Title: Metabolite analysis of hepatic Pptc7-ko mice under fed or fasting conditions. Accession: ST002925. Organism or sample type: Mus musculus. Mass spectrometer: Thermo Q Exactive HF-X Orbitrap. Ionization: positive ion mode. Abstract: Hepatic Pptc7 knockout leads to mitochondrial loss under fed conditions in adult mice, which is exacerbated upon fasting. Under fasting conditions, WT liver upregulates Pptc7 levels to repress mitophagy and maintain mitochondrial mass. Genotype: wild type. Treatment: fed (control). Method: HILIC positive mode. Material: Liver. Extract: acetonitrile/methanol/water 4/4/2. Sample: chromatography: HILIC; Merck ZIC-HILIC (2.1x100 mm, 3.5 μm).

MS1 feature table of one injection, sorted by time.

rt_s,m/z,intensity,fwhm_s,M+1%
96,544.2670,1.1e6,16,-
96,517.3298,1.1e6,14,23
96,482.2930,1.1e6,16,-
96,500.3033,1.0e6,16,34
96,322.8468,9.3e5,12,-
96,113.0711,8.5e5,20,-
96,192.9441,7.3e5,9,-
96,413.7775,6.7e5,33,-
96,222.1520,6.7e5,27,-
96,208.9180,6.4e5,13,-
96,293.8952,6.4e5,10,-
96,277.9214,6.3e5,7,-
96,174.1121,6.2e5,11,-
96,326.8431,6.1e5,17,-
96,666.4621,5.6e5,58,-
96,760.4399,5.0e5,6,41
96,164.9670,5.0e5,32,-
96,415.7756,4.5e5,32,-
96,624.4414,4.2e5,18,63
96,233.9705,4.1e5,7,-
96,434.7792,3.7e5,21,50
96,309.8692,3.7e5,18,-
96,362.8986,3.6e5,6,-
96,378.8728,3.5e5,9,-
96,107.9670,2.9e6,19,-
96,248.1488,3.6e5,9,-
97,261.1990,2.8e6,9,13
97,190.0196,4.6e5,12,-
97,538.2592,3.7e5,15,-
98,74.0970,1.4e6,81,-
98,169.1333,4.6e5,12,-
99,144.1016,3.4e5,37,-
99,285.2531,4.3e6,7,14
99,243.1825,4.1e6,6,25
99,485.3577,2.7e6,4,30
99,140.0816,2.3e6,12,6
99,536.2644,1.9e6,19,29
99,558.2462,7.6e5,16,29
99,736.4311,7.5e5,14,33
102,531.3090,2.3e6,16,34
